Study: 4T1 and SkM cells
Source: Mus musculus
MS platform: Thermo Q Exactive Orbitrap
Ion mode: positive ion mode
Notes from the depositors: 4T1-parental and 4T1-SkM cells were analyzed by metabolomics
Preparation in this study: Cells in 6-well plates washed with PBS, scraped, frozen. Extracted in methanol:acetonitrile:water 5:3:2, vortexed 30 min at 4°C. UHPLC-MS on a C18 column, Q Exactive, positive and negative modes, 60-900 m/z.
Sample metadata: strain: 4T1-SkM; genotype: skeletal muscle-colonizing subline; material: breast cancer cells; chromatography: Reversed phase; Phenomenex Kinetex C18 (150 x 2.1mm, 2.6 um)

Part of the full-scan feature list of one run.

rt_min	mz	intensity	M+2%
1.35	129.979	5.9e4	-
1.35	213.018	3.5e4	-
1.35	106.023	2.1e4	-
1.35	177.007	1.8e4	-
1.35	197.001	1.8e4	-
1.36	158.012	2.3e4	-
1.36	129.054	2.1e4	-
1.36	299.149	2.1e4	-
1.36	83.038	2.1e4	-
1.36	96.526	2.0e4	-
1.36	203.067	2.8e4	-
1.36	128.118	2.1e4	-
1.36	112.038	2.0e4	-
1.36	87.004	2.0e4	-
1.36	90.020	1.9e4	-
1.36	76.076	1.8e4	-
1.36	117.055	1.6e4	-
1.37	82.537	1.4e5	-
1.37	141.979	4.2e4	-
1.37	269.247	2.0e4	-
1.37	115.530	1.6e4	-
1.37	100.533	1.4e4	-
1.37	97.534	1.4e5	-
1.37	130.008	5.9e4	-
1.37	135.080	4.6e4	-
1.37	396.947	4.3e4	-
1.37	169.009	2.9e4	-
1.37	271.916	2.0e4	-
1.37	111.092	1.9e4	-
1.37	269.283	1.7e4	-
1.37	175.036	1.6e4	-
1.37	141.014	1.6e4	-
1.38	180.990	7.6e4	-
1.38	155.994	7.0e4	-
1.38	155.013	6.3e4	-
1.38	186.019	6.1e4	-
1.38	98.071	3.3e4	-
1.38	140.002	2.1e4	-
1.38	172.097	1.8e4	-
1.38	255.195	1.8e4	-
1.38	235.000	1.7e4	-
1.38	215.164	1.5e4	-
1.39	396.697	6.0e4	-
1.39	183.989	6.0e4	-
1.39	528.593	4.4e4	-
1.39	144.138	3.0e4	-
1.39	98.995	2.6e4	-
1.39	235.111	2.3e4	-
1.39	136.112	2.1e4	-
1.39	237.221	1.8e4	-
1.39	122.096	1.5e4	-
1.39	91.028	4.1e5	-
1.39	70.013	2.9e5	-
1.39	149.060	1.6e5	-
1.39	113.071	1.1e5	-
1.39	118.065	7.5e4	-
1.39	167.083	7.5e4	-
1.39	130.967	6.0e4	-
1.39	121.078	3.7e4	-
1.39	244.147	3.1e4	-
1.39	114.026	2.7e4	-
1.39	121.065	2.5e4	-
1.39	200.991	2.1e4	-
1.39	96.961	2.0e4	-
1.39	256.235	1.8e4	-
1.39	152.016	1.5e4	-
1.40	103.054	2.1e5	-
1.40	131.049	1.9e5	-
1.40	110.522	1.7e5	-
1.40	250.038	1.3e5	-
1.40	208.191	9.5e4	-
1.40	118.047	8.8e4	-
1.40	188.068	8.6e4	-
1.40	107.049	7.6e4	-
1.40	113.036	7.2e4	-
1.40	210.050	5.9e4	-
1.40	132.004	5.1e4	-
1.40	144.081	4.5e4	-
1.40	157.028	4.2e4	-
1.40	77.038	4.1e4	-
1.40	138.055	4.1e4	-
1.40	156.966	3.7e4	-
1.40	170.985	3.3e4	-
1.40	100.030	3.3e4	-
1.40	157.122	3.2e4	-
1.40	68.993	3.0e4	-
1.40	209.153	2.4e4	-
1.40	184.485	2.2e4	-
1.40	201.991	2.0e4	-
1.40	173.023	1.8e4	-
1.40	178.086	1.8e4	-
1.40	212.012	1.8e4	-
1.40	205.086	1.7e4	-
1.40	193.989	1.6e4	-
1.40	111.541	2.8e5	-
1.40	101.528	8.3e4	-
1.40	391.284	6.7e4	-
1.40	109.042	4.3e4	-
1.40	116.107	3.4e4	-
1.40	81.014	2.1e4	-
1.41	210.128	2.8e5	-
1.41	100.033	2.6e5	-
1.41	88.525	4.3e4	-
1.41	108.536	4.2e4	-
1.41	199.133	2.9e4	-
1.41	93.070	2.9e4	-
1.41	141.051	2.8e4	-
1.41	125.530	2.6e4	-
1.41	114.967	2.3e4	-
1.41	284.266	1.7e4	-
1.41	140.962	1.5e4	-
1.42	219.155	9.7e4	-
1.42	99.014	8.4e4	-
1.42	162.007	7.2e4	-
1.42	219.134	5.0e4	-
1.42	151.075	2.7e4	-
1.42	328.228	2.1e4	-
1.42	115.087	2.0e4	-
1.42	293.170	3.5e4	-
1.42	296.170	3.2e4	-
1.42	195.099	1.7e4	-
1.43	116.002	3.4e5	-
1.43	122.019	9.6e4	-
1.43	79.520	3.5e4	-
1.43	165.091	1.6e4	-
1.44	117.102	2.0e4	-
1.44	141.979	5.0e4	-
1.44	224.011	3.4e4	-
1.44	159.102	3.0e4	-
1.44	181.993	2.5e4	-
1.44	129.054	2.3e4	-
1.44	168.123	1.5e4	-
1.45	145.035	4.3e5	-
1.45	107.070	1.4e5	-
1.45	151.035	1.4e5	-
1.45	84.960	1.4e5	-
1.45	171.006	8.5e4	-
1.45	119.037	5.9e4	-
1.45	324.217	5.0e4	-
1.45	255.944	4.5e4	-
1.45	100.050	4.0e4	-
1.45	196.039	3.8e4	-
1.45	211.039	2.8e4	-
1.45	83.022	2.7e4	-
1.45	112.520	1.9e4	-
1.45	181.014	1.8e4	-
1.45	269.283	1.6e4	-
1.45	111.080	1.6e4	-
1.45	170.961	1.5e4	-
1.45	184.961	1.5e4	-
1.45	201.985	1.5e4	-
1.45	141.055	1.4e4	-
1.46	91.025	7.1e4	-
1.46	187.096	2.1e4	-
1.46	193.131	1.7e4	-
1.46	107.529	5.3e4	-
1.47	121.072	2.6e4	-
1.47	199.029	2.1e4	-
1.47	200.145	1.7e4	-
1.49	198.091	2.0e4	-
1.49	131.997	1.6e4	-
1.49	146.053	1.4e4	-
1.49	172.169	1.4e4	-
1.49	280.129	4.1e4	-
1.49	81.014	2.5e4	-
1.49	199.996	2.2e4	-
1.49	187.144	2.1e4	-
1.49	273.954	1.7e4	-
1.49	127.982	1.3e4	-
1.49	163.002	1.2e4	-
1.50	103.532	1.8e4	-
1.50	177.007	1.8e4	-
1.50	82.019	1.6e4	-
1.51	212.118	2.8e4	-
1.51	104.532	2.6e4	-
1.52	143.070	5.6e4	-
1.52	113.036	5.1e4	-
1.52	203.139	3.9e4	-
1.52	257.409	3.6e4	-
1.52	201.018	2.7e4	-
1.52	205.086	1.9e4	-
1.52	392.287	1.8e4	-
1.52	140.082	1.7e4	-
1.52	179.064	1.5e4	-
1.52	142.070	1.4e4	-
1.52	125.038	1.3e4	-
1.52	236.995	1.3e4	-
1.52	129.054	2.6e4	-
1.52	100.529	2.5e4	-
1.52	112.519	2.4e4	-
1.52	257.660	2.2e4	-
1.52	236.938	2.2e4	-
1.52	184.485	1.9e4	-
1.52	96.526	1.8e4	-
1.52	119.086	1.7e4	-
1.52	127.967	1.6e4	-
1.52	103.039	1.6e4	-
1.52	146.038	1.4e4	-
1.52	111.092	1.4e4	-
1.53	295.129	3.9e5	-
